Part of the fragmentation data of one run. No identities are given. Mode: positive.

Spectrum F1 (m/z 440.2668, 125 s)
141.1013:14.1%; 162.0322:7.7%
167.0834:52.6%; 169.1308:10.1%
170.1128:7.5%; 183.1517:31.1%
184.1079:14.7%; 195.0792:18.6%
196.0619:59.2%; 211.1452:47.0%
212.1053:100.0%; 229.1589:34.8%
230.1225:9.7%; 255.1102:10.1%
286.1662:8.3%; 310.1444:10.6%
324.1146:11.0%; 326.2079:20.7%
327.1714:25.7%; 328.1660:21.9%
343.2019:10.4%; 423.2328:8.5%

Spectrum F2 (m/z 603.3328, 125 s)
130.0537:8.9%; 136.0790:8.9%
147.0782:12.7%; 169.1356:21.9%
170.1306:5.9%; 197.1276:15.1%
215.1513:4.3%; 217.0887:3.3%
227.1057:5.2%; 233.1313:4.0%
240.1175:3.5%; 244.1289:100.0%
245.1325:14.6%; 246.1331:4.5%
261.1231:7.2%; 308.0251:3.3%
326.2079:3.6%; 343.1948:3.5%
360.1901:7.3%; 408.1872:4.5%
441.2339:3.3%; 489.2332:7.7%

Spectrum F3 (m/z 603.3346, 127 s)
70.0665:3.5%; 130.0517:3.4%
136.0792:6.0%; 147.0757:12.0%
169.1371:14.5%; 197.1309:19.6%
198.1304:3.1%; 227.1046:6.0%
233.1284:7.9%; 244.1315:100.0%
245.1295:5.7%; 246.1396:3.1%
261.1291:5.2%; 360.1877:6.1%
407.1956:10.6%; 504.2495:6.2%

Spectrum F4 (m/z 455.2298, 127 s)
141.1016:10.2%; 147.0766:10.8%
152.0697:9.3%; 167.0887:12.4%
169.1347:16.1%; 172.1237:10.2%
175.0966:11.8%; 183.0971:9.9%
195.0744:23.8%; 197.1108:9.6%
211.1547:11.8%; 213.0970:10.5%
213.1597:9.6%; 215.1422:100.0%
216.1405:10.5%; 225.1296:9.6%
226.1732:11.5%; 245.1173:37.5%
265.1227:11.1%; 283.1128:10.5%
332.3253:9.6%; 420.2298:10.5%

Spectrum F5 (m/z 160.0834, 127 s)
81.0394:12.9%; 89.0424:27.0%
91.0528:12.4%; 95.0530:17.4%
105.0458:13.3%; 117.0582:100.0%
118.0664:40.7%; 132.0621:14.1%
143.0770:10.0%; 144.0440:14.5%
158.0573:8.7%

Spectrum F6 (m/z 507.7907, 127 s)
110.0713:11.3%; 155.0984:32.9%
159.0908:22.4%; 195.1224:16.7%
199.1070:14.9%; 209.0949:17.7%
217.1207:100.0%; 218.1133:18.0%
226.1304:12.1%; 235.1171:24.4%
266.1248:29.1%; 300.1485:21.1%
314.1720:84.8%; 317.1717:15.7%
327.1604:11.3%; 345.1730:18.8%
346.1576:22.1%; 363.1715:29.6%
364.1876:18.8%; 374.1508:11.8%
474.2126:36.0%; 491.2363:22.1%

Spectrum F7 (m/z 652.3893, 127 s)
86.0961:3.3%; 180.1151:4.2%
208.1102:11.4%; 211.1464:3.0%
213.1212:5.3%; 217.1216:28.8%
226.1198:4.9%; 276.1707:6.2%
294.1813:3.4%; 314.1733:100.0%
315.1773:10.0%; 321.1967:6.6%
322.1739:8.8%; 339.2027:16.9%
340.2068:3.8%; 427.2515:3.4%
436.2625:3.2%; 634.3605:9.5%
635.3618:6.4%

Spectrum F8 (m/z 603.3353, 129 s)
136.0780:4.0%; 147.0781:11.7%
169.1352:8.8%; 197.1304:13.0%
227.1039:4.7%; 233.1292:5.6%
244.1323:100.0%; 245.1340:8.2%
261.1256:4.7%; 360.1931:4.4%
407.1948:6.2%; 504.2511:5.0%

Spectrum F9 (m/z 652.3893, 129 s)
181.1010:3.2%; 207.1036:4.6%
208.1083:11.6%; 211.1467:3.6%
217.1201:26.7%; 226.1192:9.1%
276.1721:8.2%; 314.1732:100.0%
315.1760:10.7%; 321.1928:5.3%
322.1783:11.1%; 323.1801:3.0%
339.2040:16.1%; 340.2053:3.0%
419.2304:3.7%; 427.2547:5.2%
436.2578:3.2%; 634.3566:8.2%
635.3616:4.2%

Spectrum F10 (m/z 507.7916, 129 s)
110.0743:15.1%; 155.0929:14.0%
191.0807:13.1%; 208.1097:11.3%
217.1204:100.0%; 218.1239:10.1%
235.1196:10.9%; 237.1190:9.9%
246.1232:13.7%; 266.1266:30.5%
286.1437:14.2%; 300.1525:10.8%
314.1715:53.4%; 328.6913:10.8%
337.1900:11.0%; 345.1650:12.2%
346.1506:18.8%; 363.1813:24.1%
364.1800:11.8%; 474.2098:34.8%
475.2204:11.1%; 491.2388:14.9%

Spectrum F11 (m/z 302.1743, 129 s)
70.0675:35.4%; 72.0814:26.1%
84.0460:18.7%; 130.0498:16.7%
136.0770:100.0%; 137.0739:38.2%
147.0805:27.8%; 167.0871:11.6%
169.1343:64.6%; 170.1335:24.1%
197.1268:77.3%; 198.1289:17.6%
215.1196:12.7%; 226.1028:15.6%
227.1060:24.9%; 233.1277:72.5%
234.1310:24.9%; 236.1346:22.4%
244.1335:21.5%; 245.1373:11.3%
261.1353:16.4%; 262.1318:14.2%

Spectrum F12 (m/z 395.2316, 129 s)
86.0993:14.3%; 110.0733:74.5%
120.0764:11.3%; 155.0949:50.3%
156.0959:13.5%; 217.1217:52.2%
221.1044:17.3%; 226.1157:20.9%
235.1268:16.5%; 238.1369:13.5%
245.1212:23.9%; 249.0992:21.4%
250.1026:11.3%; 251.0850:10.2%
266.1262:100.0%; 267.1218:20.3%
284.1325:19.0%; 314.1749:13.2%
322.1903:11.3%; 345.1731:17.3%
346.1754:15.9%; 363.1707:11.0%

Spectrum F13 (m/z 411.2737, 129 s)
70.0672:9.5%; 86.0961:4.3%
116.0734:26.2%; 157.0972:10.1%
171.1467:13.5%; 174.1112:3.9%
183.1574:4.3%; 185.0687:3.7%
197.1295:5.5%; 199.1482:8.8%
204.0623:3.9%; 213.1258:100.0%
214.1255:8.3%; 215.1400:10.0%
229.1580:7.1%; 241.1414:3.9%
247.0782:3.5%; 297.1824:3.7%
299.1414:5.0%; 312.1944:4.2%
339.2043:3.7%; 340.2028:3.9%

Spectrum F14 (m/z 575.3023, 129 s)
70.0693:21.3%; 120.0823:30.6%
133.0653:13.7%; 198.1228:25.5%
215.1410:14.3%; 217.1333:100.0%
218.0930:17.8%; 226.1203:22.9%
230.1114:52.2%; 231.1209:15.9%
234.1133:17.5%; 241.0900:15.3%
243.1325:18.5%; 244.1355:32.2%
245.1287:77.4%; 266.1363:18.2%
314.1565:14.0%; 323.1748:14.6%
331.1660:51.3%; 373.1774:14.3%
428.2152:89.2%; 429.2124:17.2%

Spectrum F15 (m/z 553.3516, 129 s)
86.1035:4.5%; 147.0759:14.9%
167.0851:3.5%; 183.1523:16.6%
185.1081:3.8%; 193.1053:3.3%
196.0618:3.5%; 211.1461:25.9%
212.1048:16.3%; 213.1190:7.1%
227.1115:13.4%; 229.1517:4.6%
244.1307:100.0%; 245.1331:22.9%
282.2175:3.4%; 309.1453:3.1%
310.2133:6.0%; 327.1632:3.1%
343.1926:6.6%; 440.2584:6.6%
441.2566:3.5%; 459.9180:3.3%

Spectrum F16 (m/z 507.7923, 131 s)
70.0650:13.3%; 110.0723:14.2%
155.0938:10.4%; 181.0998:9.1%
191.0837:24.8%; 199.1056:10.4%
208.1132:8.6%; 217.1207:100.0%
218.1232:18.6%; 246.1278:13.0%
249.0999:9.4%; 266.1276:35.6%
296.1632:8.5%; 314.1744:52.5%
328.1784:15.7%; 345.1673:13.3%
346.1506:17.8%; 363.1776:42.9%
473.2267:19.2%; 474.2133:29.6%
475.2156:8.3%; 491.2325:9.3%

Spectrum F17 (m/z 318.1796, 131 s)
70.0664:8.5%; 84.0793:14.1%
120.0816:11.5%; 125.0711:30.6%
130.0691:10.1%; 147.1131:21.7%
153.1046:10.5%; 173.0940:8.3%
181.0983:17.7%; 199.1245:9.7%
209.1303:7.6%; 217.1318:8.6%
227.1193:45.4%; 228.1246:15.1%
244.1649:26.8%; 245.1578:10.3%
254.1340:10.1%; 255.1174:13.9%
260.1005:7.5%; 300.1724:100.0%
301.1721:20.5%; 316.2115:7.3%

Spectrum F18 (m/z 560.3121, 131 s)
70.0657:3.7%; 86.0967:4.3%
168.0635:3.2%; 199.1107:3.0%
203.1041:30.8%; 211.1438:3.0%
217.1211:100.0%; 218.1225:9.8%
231.0990:59.3%; 232.1029:4.3%
245.1175:7.8%

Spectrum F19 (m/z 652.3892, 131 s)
70.0641:4.1%; 86.0960:4.5%
181.0937:4.8%; 207.1068:3.7%
208.1116:12.4%; 209.0953:9.4%
211.1433:6.5%; 217.1194:34.4%
226.1192:7.4%; 276.1719:7.7%
294.1866:3.3%; 296.1579:4.7%
314.1721:100.0%; 315.1777:12.7%
316.1798:3.3%; 321.1896:10.5%
322.1765:18.2%; 339.2061:14.7%
340.2079:4.9%; 419.2373:3.7%
427.2539:4.5%; 634.3535:13.0%

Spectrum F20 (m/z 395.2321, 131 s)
70.0664:14.1%; 110.0725:46.2%
148.0908:15.8%; 155.0932:32.6%
168.1000:13.3%; 176.0824:29.3%
183.1437:23.6%; 207.0961:16.3%
209.0977:13.6%; 217.1202:40.8%
221.1073:18.5%; 225.1389:19.3%
231.0977:23.4%; 235.1234:12.5%
239.1382:11.4%; 248.1117:19.6%
249.0998:23.1%; 251.1525:16.0%
266.1268:100.0%; 267.1280:15.2%
322.1705:19.8%; 363.1825:23.1%

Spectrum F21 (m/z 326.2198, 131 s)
70.0679:18.9%; 84.0445:8.8%
86.0993:7.9%; 116.0734:18.1%
121.0490:9.2%; 146.0292:14.3%
153.1302:12.2%; 169.1346:11.2%
172.0466:21.2%; 180.0479:10.2%
181.1017:11.8%; 183.1481:63.1%
190.0305:17.3%; 191.0458:13.9%
208.1099:21.4%; 213.1268:19.3%
215.1410:27.3%; 229.1534:100.0%
276.1685:17.5%; 296.1656:14.7%
321.1954:17.1%; 322.1772:14.1%

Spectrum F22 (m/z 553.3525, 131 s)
147.0801:10.1%; 167.0841:5.4%
169.1329:5.1%; 183.1489:15.3%
195.0764:3.3%; 196.0625:4.4%
197.1280:6.5%; 201.1249:5.0%
211.1453:38.9%; 212.1058:14.3%
213.0921:6.5%; 227.1072:3.7%
229.1553:9.3%; 230.1230:3.9%
244.1308:100.0%; 245.1328:13.6%
310.2117:7.7%; 327.1731:19.2%
343.2008:4.9%

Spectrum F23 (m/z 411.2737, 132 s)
70.0656:16.6%; 72.0813:14.0%
86.0960:6.1%; 95.0649:5.9%
110.0721:5.0%; 113.1190:10.7%
116.0697:9.3%; 129.1028:9.1%
136.0893:5.9%; 171.1548:15.2%
201.1408:8.1%; 213.1242:100.0%
214.1209:7.3%; 215.1333:17.2%
216.1358:6.1%; 226.1538:5.5%
229.1060:6.1%; 233.1662:5.4%
237.0853:5.5%; 276.0997:6.1%
294.1025:6.3%; 366.2161:5.5%

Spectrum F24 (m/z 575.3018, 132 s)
84.0854:10.3%; 120.0841:42.4%
167.1234:13.0%; 169.0682:11.1%
198.1260:15.2%; 211.1468:13.3%
213.1290:30.4%; 215.1402:10.3%
217.1321:77.2%; 226.1191:47.6%
234.1099:38.6%; 244.1344:22.6%
245.1330:49.2%; 261.1502:13.0%
314.1396:13.0%; 326.2067:12.8%
331.1619:97.0%; 333.1620:11.4%
417.2165:11.1%; 428.2172:100.0%
429.2200:23.6%; 575.2955:17.7%

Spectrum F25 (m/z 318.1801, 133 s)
84.0828:17.8%; 103.0606:9.5%
116.0731:11.7%; 120.0830:24.9%
125.0762:9.0%; 129.1042:23.1%
130.0818:12.8%; 131.0679:8.6%
151.0918:15.0%; 153.0978:9.5%
189.1134:9.0%; 205.1031:9.9%
227.1183:27.8%; 228.1184:13.4%
244.1701:34.8%; 245.1642:13.7%
255.1080:18.3%; 272.1385:9.3%
282.1614:9.5%; 300.1718:100.0%
301.1797:23.1%; 309.1826:15.4%

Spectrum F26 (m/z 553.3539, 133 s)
147.0769:20.1%; 169.1366:5.1%
183.1511:16.5%; 184.1427:3.6%
197.1297:4.1%; 211.1456:33.5%
212.1460:3.7%; 227.1052:4.6%
229.1591:4.0%; 244.1310:100.0%
245.1337:14.6%; 292.2045:3.0%
310.2159:6.7%; 343.1911:5.0%
407.2668:3.2%; 440.2535:4.0%

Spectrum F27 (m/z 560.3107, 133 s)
169.1051:19.6%; 175.1436:7.7%
181.0958:10.2%; 199.1043:8.3%
202.1270:10.4%; 203.1041:37.9%
211.1468:10.4%; 215.1340:11.3%
217.1194:100.0%; 218.1249:8.3%
231.0974:50.0%; 243.1392:8.8%
244.1337:11.0%; 245.1163:76.6%
277.1083:10.6%; 298.1774:7.3%
316.1910:7.7%; 361.1833:7.1%
392.1817:9.2%; 399.6723:7.9%
415.2003:11.3%; 448.2770:7.5%

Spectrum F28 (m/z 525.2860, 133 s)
70.0655:3.4%; 86.0966:5.3%
129.0737:3.2%; 147.0774:43.8%
173.0862:4.2%; 183.1570:3.1%
226.1219:6.7%; 227.1027:17.0%
244.1306:100.0%; 245.1378:8.7%
314.1698:5.3%; 357.2021:4.5%
495.7313:3.0%

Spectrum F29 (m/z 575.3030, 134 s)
116.0937:9.8%; 120.0812:45.1%
138.0516:14.0%; 171.1129:11.4%
195.1075:14.5%; 198.1236:17.9%
215.1405:10.4%; 216.1018:12.4%
217.1346:72.8%; 226.1187:50.8%
234.1091:22.0%; 243.1308:11.1%
244.1241:15.8%; 245.1266:47.1%
266.1160:17.1%; 314.1364:22.5%
323.1751:18.4%; 331.1677:66.1%
332.1610:10.9%; 428.2144:100.0%
429.2185:26.7%; 453.2162:10.4%

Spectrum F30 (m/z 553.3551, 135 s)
147.0775:10.9%; 183.1505:11.1%
211.1462:15.6%; 227.1039:4.6%
244.1322:100.0%; 245.1339:7.6%
310.2126:3.7%

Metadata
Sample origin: Pseudomonas aeruginosa
Instrument: microTOF LC
Sample: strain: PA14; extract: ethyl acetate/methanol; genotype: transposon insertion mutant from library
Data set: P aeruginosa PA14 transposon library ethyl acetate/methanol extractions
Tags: proteomics
